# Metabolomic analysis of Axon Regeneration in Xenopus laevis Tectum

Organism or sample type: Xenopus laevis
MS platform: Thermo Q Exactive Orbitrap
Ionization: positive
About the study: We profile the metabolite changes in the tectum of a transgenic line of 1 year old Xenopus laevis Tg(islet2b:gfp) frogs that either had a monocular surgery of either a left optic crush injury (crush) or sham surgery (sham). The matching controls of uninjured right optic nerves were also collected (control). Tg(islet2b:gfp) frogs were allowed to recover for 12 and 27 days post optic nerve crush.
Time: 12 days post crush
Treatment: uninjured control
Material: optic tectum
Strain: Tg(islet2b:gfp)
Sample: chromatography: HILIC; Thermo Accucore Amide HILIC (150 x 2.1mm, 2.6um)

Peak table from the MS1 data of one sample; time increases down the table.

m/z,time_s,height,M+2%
337.1452,100,6.9e5,-
188.1640,100,6.7e5,-
483.2469,100,6.7e5,-
271.2736,100,6.7e5,-
140.0679,100,6.6e5,-
483.1639,100,6.5e5,-
719.3512,100,6.5e5,-
258.2783,100,6.5e5,-
301.0743,100,6.4e5,-
527.2730,100,6.3e5,38
101.1076,100,6.3e5,-
130.1588,100,6.3e5,-
150.1274,100,6.2e5,-
368.4239,100,6.2e5,-
685.3902,100,6.2e5,-
481.2604,100,6.2e5,-
356.3148,100,6.0e5,-
127.1228,100,5.9e5,-
299.3049,100,5.9e5,-
129.1384,100,5.7e5,-
285.3272,100,5.7e5,-
482.4035,100,5.7e5,-
81.9883,100,5.6e5,-
416.2266,100,5.6e5,-
174.1485,100,5.6e5,-
430.2421,100,5.6e5,-
499.2207,100,5.6e5,-
202.1796,100,5.5e5,-
338.2597,100,5.5e5,-
468.3881,100,5.4e5,-
742.4478,100,5.3e5,-
371.0911,100,5.2e5,-
526.4298,100,5.2e5,-
432.2368,100,5.2e5,-
193.1808,100,5.1e5,-
156.0418,100,5.1e5,-
477.3421,100,5.0e5,-
479.3577,100,4.9e5,-
94.0654,100,4.9e5,-
215.1249,100,4.8e5,-
168.0651,100,4.8e5,-
148.1328,100,4.8e5,-
571.2989,100,4.8e5,-
786.4740,100,4.7e5,-
91.0544,100,4.7e5,-
108.0809,100,4.6e5,-
330.3145,100,4.6e5,-
438.3775,100,4.6e5,-
121.9743,100,4.6e5,-
114.1277,100,4.6e5,-
97.0763,100,4.6e5,-
173.1070,100,4.5e5,-
308.2422,100,4.5e5,-
102.0552,100,4.5e5,-
172.1691,100,4.5e5,-
268.2110,100,4.5e5,-
400.3045,100,4.5e5,-
465.2600,100,4.4e5,-
374.3405,100,4.4e5,-
581.3641,100,4.4e5,-
195.1487,100,4.3e5,-
372.2580,100,4.3e5,-
158.1536,100,4.3e5,-
331.2079,100,4.3e5,-
179.0633,100,4.2e5,-
398.2401,100,4.2e5,-
414.3352,100,4.2e5,-
148.0964,100,4.1e5,-
512.4141,100,4.1e5,-
173.0780,100,4.1e5,-
752.5131,100,4.0e5,-
283.1742,100,4.0e5,-
394.3515,100,3.9e5,-
106.0653,100,3.9e5,-
146.9799,100,3.9e5,-
434.2653,100,3.8e5,-
270.3146,100,3.7e5,-
405.2597,100,3.7e5,-
122.0963,100,3.7e5,-
525.2864,100,3.7e5,-
454.3724,100,3.7e5,-
729.4164,100,3.6e5,-
763.3774,100,3.6e5,-
302.2834,100,3.6e5,-
82.0530,100,3.6e5,-
312.3614,100,3.6e5,-
556.4401,100,3.5e5,-
615.3249,100,3.5e5,-
387.0860,100,3.5e5,-
659.3510,100,3.4e5,-
600.4659,100,3.3e5,-
410.3462,100,3.3e5,-
272.2939,100,3.3e5,-
625.3903,100,3.3e5,-
399.2493,100,3.2e5,-
313.1976,100,3.2e5,-
459.3276,100,3.2e5,-
472.3616,100,3.2e5,-
487.3591,100,3.1e5,-
71.0820,100,3.1e5,-
328.1378,100,3.1e5,-
136.1118,100,3.0e5,-
280.1900,100,3.0e5,-
773.4429,100,3.0e5,-
415.3016,100,3.0e5,-
614.4817,100,3.0e5,-
214.2159,100,3.0e5,-
461.3470,100,3.0e5,-
424.3617,100,3.0e5,-
443.3330,100,2.9e5,-
219.0945,100,2.9e5,-
570.4555,100,2.9e5,-
440.3567,100,2.9e5,-
585.2866,100,2.8e5,-
703.3772,100,2.8e5,-
439.2209,100,2.8e5,-
495.0890,100,2.7e5,-
604.3518,100,2.7e5,-
449.3471,100,2.7e5,-
116.1434,100,2.7e5,-
252.1434,100,2.7e5,-
165.1382,100,2.7e5,-
380.3357,100,2.6e5,-
462.2403,100,2.6e5,-
577.3695,100,2.6e5,-
547.3586,100,2.6e5,-
208.1327,100,2.6e5,-
120.0807,100,2.6e5,-
396.3308,100,2.6e5,-
659.5814,100,2.6e5,-
796.5394,100,2.6e5,-
368.2881,100,2.6e5,-
240.9663,100,2.6e5,-
498.3983,100,2.5e5,-
280.2991,100,2.5e5,-
277.0769,100,2.5e5,-
206.1018,100,2.5e5,-
669.4163,100,2.4e5,-
342.1008,100,2.4e5,-
242.2471,100,2.4e5,-
155.1539,100,2.4e5,-
468.4396,100,2.4e5,-
186.1847,100,2.4e5,-
370.3667,100,2.3e5,-
560.3263,100,2.3e5,-
245.1277,100,2.3e5,-
401.2861,100,2.3e5,-
516.3878,100,2.3e5,-
485.2440,100,2.3e5,-
429.3713,100,2.3e5,-
462.3484,100,2.3e5,-
366.3201,100,2.3e5,-
503.3328,100,2.3e5,-
830.5005,100,2.2e5,-
340.2569,100,2.2e5,-
533.3436,100,2.2e5,-
405.0519,100,2.2e5,-
230.2472,100,2.2e5,-
542.4245,100,2.1e5,-
155.1175,100,2.1e5,-
97.0399,100,2.1e5,-
169.1695,100,2.1e5,-
621.3956,100,2.1e5,-
484.3829,100,2.1e5,-
376.3564,100,2.1e5,-
115.1230,100,2.1e5,-
276.2681,100,2.1e5,-
635.4111,100,2.0e5,-
172.1327,100,2.0e5,-
334.2861,100,2.0e5,-
528.4090,100,2.0e5,-
429.3174,100,2.0e5,-
316.3203,100,2.0e5,-
144.1380,100,2.0e5,-
362.3041,100,2.0e5,-
416.2839,100,2.0e5,-
652.4097,100,1.9e5,-
340.3926,100,1.9e5,-
414.2139,100,1.9e5,-
445.3120,100,1.9e5,-
169.1331,100,1.9e5,-
531.3850,100,1.9e5,-
462.2963,100,1.8e5,-
148.9930,100,1.8e5,-
250.2007,100,1.8e5,-
519.3275,100,1.8e5,-
444.3071,100,1.8e5,-
326.2526,100,1.8e5,-
391.1923,100,1.8e5,-
352.3046,100,1.8e5,-
630.4763,100,1.8e5,-
721.3470,100,1.7e5,-
455.1948,100,1.7e5,-
474.2679,100,1.7e5,-
340.3564,100,1.7e5,-
286.2730,100,1.7e5,-
460.3098,100,1.7e5,-
658.5082,100,1.7e5,-
688.5181,100,1.6e5,-
608.3831,101,3.6e5,-
